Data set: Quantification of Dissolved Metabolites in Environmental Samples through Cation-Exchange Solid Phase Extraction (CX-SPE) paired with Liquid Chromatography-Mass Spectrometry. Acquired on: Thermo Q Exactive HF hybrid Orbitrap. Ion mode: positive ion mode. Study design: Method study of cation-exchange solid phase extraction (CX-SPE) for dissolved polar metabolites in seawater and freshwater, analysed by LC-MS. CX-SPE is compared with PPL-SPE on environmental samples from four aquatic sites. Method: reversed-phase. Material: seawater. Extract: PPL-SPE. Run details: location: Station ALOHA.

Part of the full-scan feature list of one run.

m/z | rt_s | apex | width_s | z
199.054 | 361 | 8.3e4 | 5 | -
192.976 | 362 | 1.7e5 | 405 | -
335.149 | 362 | 7.5e4 | 105 | -
397.186 | 362 | 7.1e4 | 86 | -
211.133 | 362 | 6.7e4 | 4 | -
384.296 | 363 | 2.0e5 | 5 | 1
409.186 | 363 | 6.9e4 | 76 | -
175.075 | 363 | 9.4e4 | 5 | -
367.269 | 364 | 1.1e5 | 5 | -
389.251 | 364 | 2.2e5 | 6 | -
167.107 | 365 | 1.8e5 | 5 | -
215.128 | 365 | 3.0e5 | 3 | 1
260.186 | 365 | 1.9e5 | 3 | -
237.110 | 365 | 8.2e4 | 3 | -
209.115 | 365 | 4.7e5 | 3 | 1
123.117 | 365 | 4.2e5 | 4 | -
169.122 | 365 | 4.0e5 | 4 | 1
174.583 | 365 | 1.6e5 | 3 | -
133.101 | 365 | 1.6e5 | 4 | -
266.107 | 365 | 1.3e5 | 3 | -
151.112 | 365 | 1.3e5 | 4 | -
154.070 | 366 | 2.2e5 | 3 | 2
232.191 | 366 | 1.7e5 | 3 | -
204.160 | 366 | 1.3e5 | 3 | -
141.127 | 366 | 1.0e5 | 3 | -
145.065 | 366 | 7.1e4 | 3 | -
315.158 | 368 | 7.1e4 | 2 | -
210.128 | 370 | 7.7e4 | 3 | -
294.160 | 371 | 1.4e5 | 4 | -
163.039 | 371 | 1.1e5 | 4 | -
188.564 | 373 | 5.0e5 | 14 | -
162.068 | 378 | 9.3e4 | 2 | -
185.117 | 378 | 7.0e4 | 3 | -
182.581 | 378 | 6.6e4 | 3 | -
203.128 | 378 | 1.1e5 | 3 | -
188.564 | 379 | 4.8e5 | 5 | -
262.180 | 379 | 1.5e5 | 3 | -
188.564 | 380 | 4.4e5 | 2 | -
157.122 | 381 | 1.6e5 | 4 | -
258.207 | 381 | 9.1e4 | 3 | -
333.170 | 381 | 6.7e4 | 4 | -
195.138 | 382 | 1.1e5 | 4 | -
213.091 | 382 | 1.1e5 | 79 | -
198.149 | 382 | 3.2e5 | 3 | 1
163.075 | 382 | 2.1e5 | 4 | 1
139.112 | 382 | 2.0e5 | 5 | -
216.160 | 382 | 1.8e5 | 3 | -
213.149 | 382 | 9.1e4 | 3 | -
145.065 | 382 | 6.5e4 | 4 | -
506.141 | 382 | 6.4e4 | 3 | -
296.141 | 383 | 7.9e4 | 3 | -
201.150 | 383 | 6.9e4 | 19 | -
147.081 | 384 | 7.3e4 | 5 | -
183.989 | 389 | 1.1e5 | 79 | -
356.186 | 389 | 1.6e5 | 12 | -
169.122 | 390 | 1.2e5 | 4 | -
141.127 | 390 | 9.9e4 | 3 | -
151.075 | 391 | 1.1e5 | 6 | -
195.102 | 392 | 2.2e5 | 3 | -
438.083 | 394 | 9.9e4 | 13 | 1
167.549 | 396 | 1.7e5 | 18 | -
188.564 | 397 | 5.0e5 | 11 | -
209.154 | 397 | 8.1e4 | 4 | -
177.055 | 397 | 7.5e4 | 3 | -
164.107 | 397 | 6.8e4 | 15 | -
173.165 | 400 | 2.0e5 | 3 | -
200.165 | 400 | 7.5e4 | 8 | -
183.989 | 400 | 1.0e5 | 11 | -
210.205 | 401 | 1.0e5 | 48 | -
201.131 | 401 | 6.4e4 | 116 | -
368.265 | 401 | 8.7e4 | 5 | -
373.220 | 403 | 7.8e4 | 5 | -
209.077 | 403 | 1.3e5 | 68 | -
305.207 | 404 | 1.0e5 | 67 | -
203.121 | 406 | 1.2e5 | 94 | -
216.096 | 406 | 1.6e5 | 45 | -
236.201 | 411 | 1.0e5 | 3 | -
394.202 | 412 | 1.0e5 | 8 | -
135.096 | 412 | 8.8e4 | 2 | -
225.196 | 412 | 4.8e5 | 8 | 1
111.021 | 412 | 3.2e5 | 9 | -
134.090 | 412 | 2.1e5 | 1 | -
298.180 | 412 | 1.1e5 | 3 | -
183.989 | 412 | 8.7e4 | 5 | -
195.118 | 412 | 1.2e5 | 3 | -
168.010 | 413 | 7.8e4 | 475 | -
135.097 | 413 | 1.7e5 | 3 | 1
225.149 | 413 | 1.2e5 | 3 | -
134.090 | 413 | 4.2e5 | 2 | -
133.084 | 413 | 2.7e5 | 2 | -
302.186 | 413 | 1.4e5 | 2 | 1
211.596 | 413 | 1.2e5 | 2 | 2
301.179 | 414 | 2.2e5 | 3 | -
294.999 | 414 | 1.7e5 | 3 | -
165.091 | 414 | 1.6e5 | 3 | -
250.609 | 414 | 1.0e5 | 3 | 2
211.133 | 414 | 4.0e5 | 3 | 1
233.202 | 414 | 1.3e5 | 29 | 1
230.096 | 415 | 1.1e5 | 3 | -
299.160 | 415 | 8.7e4 | 3 | -
312.196 | 415 | 6.9e4 | 15 | -
434.156 | 415 | 2.0e5 | 3 | -
181.122 | 416 | 2.8e5 | 4 | -
284.186 | 416 | 9.6e4 | 4 | -
163.075 | 416 | 2.8e5 | 4 | 1
261.110 | 416 | 2.6e5 | 3 | 1
183.989 | 416 | 8.1e4 | 9 | -
178.123 | 417 | 6.8e4 | 10 | -
202.217 | 417 | 1.8e5 | 4 | 1
199.181 | 417 | 1.2e5 | 11 | -
246.243 | 418 | 9.5e4 | 10 | -
185.154 | 418 | 1.2e5 | 4 | -
246.170 | 419 | 1.2e5 | 3 | -
111.021 | 421 | 3.5e5 | 8 | -
438.083 | 422 | 3.3e5 | 11 | 1
213.149 | 422 | 3.2e5 | 3 | 1
195.138 | 422 | 2.8e5 | 3 | -
258.207 | 422 | 2.7e5 | 3 | 1
230.175 | 422 | 1.3e5 | 3 | -
235.131 | 422 | 1.2e5 | 2 | -
261.110 | 423 | 3.7e5 | 3 | 1
239.128 | 424 | 3.1e5 | 3 | 1
163.076 | 424 | 2.9e5 | 3 | 1
284.186 | 424 | 2.0e5 | 3 | 1
109.102 | 424 | 1.3e5 | 5 | -
233.111 | 425 | 2.6e5 | 21 | 1
299.160 | 425 | 8.0e4 | 3 | -
155.107 | 425 | 7.7e4 | 6 | -
230.212 | 425 | 3.7e5 | 3 | 1
207.136 | 425 | 3.3e5 | 3 | 1
202.180 | 425 | 3.0e5 | 3 | 1
230.096 | 425 | 1.4e5 | 2 | 2
153.081 | 425 | 9.2e4 | 3 | -
280.146 | 425 | 9.0e4 | 2 | -
149.133 | 425 | 8.6e4 | 3 | -
327.153 | 425 | 8.5e4 | 3 | -
350.175 | 425 | 8.4e4 | 18 | -
209.582 | 425 | 6.5e4 | 2 | -
183.989 | 425 | 8.5e4 | 8 | -
297.151 | 425 | 8.1e4 | 2 | -
157.122 | 426 | 6.8e4 | 3 | -
299.092 | 426 | 9.3e4 | 10 | -
242.175 | 427 | 7.7e4 | 3 | -
274.202 | 427 | 7.6e4 | 3 | -
229.144 | 427 | 1.7e5 | 3 | -
308.226 | 428 | 1.9e5 | 3 | 1
209.077 | 428 | 1.2e5 | 3 | -
361.144 | 428 | 7.3e4 | 7 | -
188.564 | 428 | 5.2e5 | 36 | -
228.102 | 428 | 6.3e4 | 7 | -
279.040 | 429 | 1.5e5 | 3 | -
298.084 | 429 | 1.2e5 | 3 | -
159.081 | 429 | 1.7e5 | 3 | -
320.066 | 429 | 1.2e5 | 3 | -
199.566 | 429 | 1.0e5 | 30 | -
201.149 | 431 | 2.0e5 | 3 | -
209.077 | 431 | 1.2e5 | 3 | -
163.112 | 431 | 8.0e4 | 4 | -
265.998 | 431 | 1.0e5 | 4 | -
111.021 | 431 | 3.1e5 | 5 | -
183.989 | 432 | 6.6e4 | 2 | -
199.988 | 432 | 2.7e5 | 8 | -
336.160 | 433 | 2.3e5 | 9 | -
212.165 | 434 | 3.0e5 | 3 | 1
230.175 | 434 | 2.3e5 | 3 | 1
102.092 | 434 | 2.0e5 | 33 | -
364.191 | 434 | 1.7e5 | 10 | 1
220.079 | 434 | 1.1e5 | 41 | -
183.989 | 434 | 6.6e4 | 5 | -
177.091 | 435 | 2.3e5 | 3 | 1
260.114 | 435 | 1.2e5 | 61 | -
256.046 | 436 | 1.7e5 | 25 | -
111.021 | 437 | 3.2e5 | 6 | -
209.077 | 439 | 1.3e5 | 6 | -
183.989 | 439 | 6.6e4 | 1 | -
320.165 | 439 | 1.3e5 | 12 | -
312.196 | 439 | 1.3e5 | 10 | -
181.041 | 440 | 8.0e4 | 4 | -
229.086 | 440 | 1.3e5 | 33 | -
232.227 | 440 | 8.1e4 | 3 | -
199.988 | 441 | 2.7e5 | 8 | -
223.064 | 441 | 2.3e5 | 4 | -
157.122 | 441 | 7.3e4 | 4 | -
139.112 | 441 | 9.4e4 | 5 | -
241.099 | 441 | 7.8e4 | 3 | -
111.021 | 443 | 3.2e5 | 6 | -
218.154 | 443 | 9.3e4 | 3 | -
183.989 | 443 | 7.1e4 | 5 | -
102.092 | 444 | 1.8e5 | 9 | -
216.196 | 444 | 1.5e5 | 4 | -
268.181 | 444 | 8.5e4 | 4 | -
183.989 | 445 | 8.0e4 | 2 | -
183.989 | 446 | 7.1e4 | 3 | -
422.197 | 447 | 7.9e4 | 8 | -
350.175 | 448 | 1.7e5 | 7 | -
209.077 | 448 | 1.4e5 | 21 | -
111.021 | 449 | 3.1e5 | 4 | -
286.157 | 452 | 2.0e5 | 3 | -
334.180 | 453 | 8.1e4 | 6 | -
331.133 | 453 | 3.7e5 | 5 | 1
384.181 | 453 | 1.9e5 | 5 | -
102.092 | 453 | 1.9e5 | 19 | -
177.091 | 453 | 9.0e4 | 4 | -
140.015 | 453 | 7.4e4 | 106 | -
183.989 | 453 | 7.1e4 | 9 | -
235.075 | 453 | 7.2e4 | 6 | -
181.048 | 455 | 9.6e4 | 48 | -
246.243 | 456 | 4.9e5 | 22 | 1
113.060 | 456 | 7.2e4 | 5 | -
214.180 | 457 | 1.6e5 | 19 | -
94.546 | 457 | 1.2e5 | 5 | -
111.021 | 457 | 3.4e5 | 7 | -
408.230 | 458 | 6.4e4 | 3 | -
198.185 | 459 | 1.1e5 | 3 | -
102.533 | 459 | 4.0e5 | 126 | -
94.546 | 462 | 1.0e5 | 17 | -
231.116 | 463 | 2.4e5 | 5 | -
372.064 | 463 | 1.5e5 | 4 | 1
199.054 | 463 | 8.1e4 | 8 | -
253.041 | 463 | 6.9e4 | 5 | -
253.577 | 463 | 2.0e5 | 3 | 2
275.088 | 463 | 1.9e5 | 3 | 2
266.101 | 463 | 1.8e5 | 3 | 2
181.072 | 463 | 1.1e5 | 4 | -
511.125 | 463 | 7.4e4 | 3 | -
176.554 | 463 | 3.9e5 | 4 | -
380.096 | 463 | 3.6e5 | 3 | 1
360.118 | 463 | 2.5e5 | 3 | 2
259.148 | 463 | 2.4e5 | 5 | -
217.089 | 463 | 2.3e5 | 180 | -
216.097 | 463 | 2.1e5 | 62 | 1
262.050 | 463 | 2.1e5 | 3 | -
160.031 | 463 | 1.9e5 | 5 | -
188.561 | 463 | 1.7e5 | 3 | -
236.072 | 463 | 1.6e5 | 3 | 1
294.000 | 463 | 1.5e5 | 4 | -
329.040 | 463 | 1.1e5 | 4 | -
237.001 | 463 | 1.0e5 | 4 | -
228.062 | 463 | 9.0e4 | 4 | -
542.123 | 463 | 7.2e4 | 3 | -
382.043 | 463 | 7.0e4 | 5 | -
370.067 | 464 | 3.9e5 | 5 | 1
190.058 | 464 | 2.6e5 | 4 | 2
136.062 | 464 | 1.7e5 | 763 | -
209.573 | 464 | 1.5e5 | 4 | 2
282.076 | 464 | 1.2e5 | 3 | 2
339.605 | 464 | 1.2e5 | 3 | 2
277.098 | 464 | 8.7e4 | 4 | -
298.042 | 464 | 8.7e4 | 4 | -
197.067 | 464 | 8.3e4 | 3 | -
446.146 | 464 | 6.9e4 | 2 | 2
210.572 | 464 | 6.5e4 | 3 | -
200.045 | 464 | 7.5e4 | 3 | -
276.086 | 464 | 6.9e4 | 2 | -
183.989 | 464 | 6.9e4 | 5 | -
111.541 | 465 | 2.7e5 | 258 | -
269.201 | 465 | 1.9e5 | 3 | -
189.065 | 465 | 1.0e5 | 2 | -
295.227 | 465 | 8.0e4 | 5 | -
350.175 | 465 | 8.4e4 | 9 | -
348.275 | 465 | 1.4e5 | 5 | -
222.547 | 465 | 6.6e4 | 14 | -
315.149 | 467 | 1.2e5 | 12 | -
277.018 | 467 | 1.8e5 | 13 | -
111.021 | 468 | 3.1e5 | 6 | -
278.011 | 468 | 1.3e5 | 13 | 1
309.131 | 468 | 2.6e5 | 3 | 1
304.176 | 468 | 4.1e5 | 3 | 1
332.207 | 468 | 1.3e5 | 3 | -
113.060 | 469 | 2.1e5 | 3 | -
153.128 | 469 | 1.1e5 | 4 | -
171.138 | 469 | 1.0e5 | 5 | -
111.021 | 471 | 3.0e5 | 2 | -
268.064 | 471 | 1.1e5 | 28 | -
225.091 | 472 | 1.1e5 | 4 | -
167.549 | 473 | 1.9e5 | 7 | -
209.077 | 473 | 1.5e5 | 12 | -
265.104 | 473 | 8.2e4 | 3 | -
255.159 | 473 | 4.7e5 | 4 | 1
364.191 | 473 | 8.6e4 | 7 | -
195.138 | 473 | 6.6e4 | 7 | -
272.186 | 474 | 1.8e5 | 4 | 1
300.217 | 474 | 1.3e5 | 3 | -
262.238 | 474 | 7.1e4 | 13 | -
102.092 | 475 | 1.9e5 | 15 | -
289.249 | 477 | 1.4e5 | 6 | 1
198.185 | 477 | 8.5e4 | 6 | -
208.133 | 477 | 8.5e4 | 3 | -
266.173 | 477 | 1.3e5 | 6 | -
331.133 | 478 | 1.0e5 | 6 | -
384.181 | 478 | 9.8e4 | 5 | -
232.191 | 478 | 6.5e4 | 9 | -
269.147 | 478 | 1.8e5 | 3 | -
247.166 | 478 | 1.6e5 | 3 | -
292.223 | 478 | 1.1e5 | 3 | -
225.112 | 479 | 8.8e4 | 3 | -
219.175 | 479 | 1.9e5 | 3 | 1
306.026 | 479 | 1.0e5 | 8 | -
190.050 | 480 | 1.5e5 | 6 | -
268.155 | 480 | 1.2e5 | 6 | -
111.021 | 481 | 3.3e5 | 4 | -
245.079 | 481 | 2.6e5 | 5 | -
192.565 | 481 | 1.1e5 | 6 | -
179.107 | 481 | 8.9e4 | 6 | -
319.133 | 481 | 8.3e4 | 6 | -
227.164 | 481 | 8.9e4 | 3 | -
421.049 | 482 | 1.4e5 | 9 | 1
195.994 | 482 | 9.0e4 | 309 | -
300.170 | 482 | 7.6e4 | 2 | -
156.991 | 483 | 1.3e5 | 34 | -
225.091 | 483 | 1.0e5 | 13 | -
190.541 | 483 | 8.8e4 | 3 | -
199.988 | 484 | 2.3e5 | 127 | -
167.549 | 484 | 1.7e5 | 13 | -
252.244 | 485 | 1.5e5 | 9 | 1
331.191 | 485 | 8.5e4 | 5 | -
478.151 | 485 | 8.2e4 | 4 | -
102.092 | 485 | 2.0e5 | 2 | -
159.149 | 485 | 1.6e5 | 3 | -
209.077 | 485 | 1.3e5 | 5 | -
219.187 | 486 | 9.5e4 | 4 | -
201.196 | 486 | 2.6e5 | 3 | -
216.196 | 486 | 8.3e4 | 3 | -
222.549 | 486 | 6.5e4 | 14 | -
284.128 | 486 | 8.9e4 | 13 | -
221.151 | 487 | 9.9e4 | 3 | -
244.227 | 487 | 9.3e4 | 3 | -
156.984 | 487 | 4.2e5 | 557 | -
209.077 | 487 | 1.3e5 | 1 | -
102.092 | 488 | 1.7e5 | 2 | -
336.160 | 489 | 7.4e4 | 6 | -
181.090 | 489 | 1.8e5 | 31 | -
142.034 | 489 | 1.4e5 | 239 | -
315.149 | 489 | 9.4e4 | 7 | -
111.021 | 490 | 3.6e5 | 5 | -
183.140 | 491 | 7.1e4 | 25 | -
182.033 | 492 | 8.1e4 | 369 | -
165.068 | 492 | 1.1e5 | 442 | -
102.092 | 493 | 1.7e5 | 5 | -
267.207 | 493 | 6.6e4 | 15 | -
167.999 | 494 | 9.0e4 | 350 | -
111.021 | 494 | 3.0e5 | 4 | -
156.991 | 495 | 1.3e5 | 4 | -
209.077 | 495 | 1.6e5 | 13 | -
264.233 | 495 | 1.3e5 | 3 | -
219.175 | 495 | 6.7e4 | 4 | -
448.249 | 496 | 9.0e4 | 4 | 1
188.564 | 496 | 5.3e5 | 25 | -
134.090 | 497 | 7.8e4 | 3 | -
116.053 | 497 | 6.5e4 | 51 | -
421.049 | 497 | 8.3e4 | 5 | -
319.133 | 498 | 3.4e5 | 4 | 1
216.097 | 498 | 1.8e5 | 144 | -
371.233 | 498 | 7.7e4 | 4 | -
186.185 | 498 | 7.5e4 | 7 | -
470.233 | 498 | 7.0e4 | 6 | -
167.549 | 498 | 1.7e5 | 34 | -
447.347 | 498 | 8.9e4 | 2 | -
94.547 | 498 | 8.7e4 | 15 | -
223.163 | 499 | 1.0e5 | 54 | -
102.092 | 500 | 1.9e5 | 10 | -
257.168 | 500 | 1.0e5 | 18 | -
341.244 | 500 | 7.8e4 | 9 | -
350.176 | 501 | 7.6e4 | 5 | 1
111.021 | 501 | 3.6e5 | 6 | -
460.195 | 501 | 9.4e4 | 10 | -
275.164 | 501 | 1.8e5 | 5 | -
412.068 | 502 | 9.7e4 | 5 | 1
392.134 | 502 | 2.7e5 | 5 | 1
420.166 | 502 | 1.5e5 | 6 | 1
237.091 | 503 | 8.3e4 | 6 | -
111.021 | 503 | 3.4e5 | 4 | -
288.175 | 504 | 1.6e5 | 3 | 1
209.077 | 504 | 1.3e5 | 4 | -
397.090 | 504 | 8.6e4 | 4 | -
95.050 | 504 | 5.7e5 | 14 | -
102.092 | 505 | 1.7e5 | 5 | -
528.131 | 505 | 7.7e4 | 5 | -
211.170 | 505 | 9.9e4 | 9 | -
273.254 | 506 | 3.4e5 | 9 | -
252.244 | 506 | 1.3e5 | 12 | -
175.148 | 506 | 7.0e4 | 9 | -
95.086 | 506 | 8.3e4 | 11 | -
111.021 | 507 | 3.2e5 | 3 | -
442.202 | 507 | 7.4e4 | 4 | 1
250.178 | 507 | 3.1e5 | 8 | 1
193.159 | 507 | 1.1e5 | 7 | -
354.170 | 508 | 6.8e4 | 4 | -
309.908 | 509 | 7.8e4 | 159 | -
147.031 | 509 | 6.7e4 | 329 | -
319.133 | 509 | 1.2e5 | 6 | 1
102.092 | 509 | 1.8e5 | 2 | -
470.233 | 510 | 8.4e4 | 6 | 1
331.133 | 511 | 1.1e5 | 4 | 1
172.170 | 512 | 5.5e5 | 3 | 1
111.021 | 512 | 3.2e5 | 4 | -
199.169 | 512 | 7.0e4 | 4 | -
171.006 | 513 | 2.3e5 | 541 | -
209.077 | 513 | 1.3e5 | 7 | -
156.991 | 513 | 1.2e5 | 40 | -
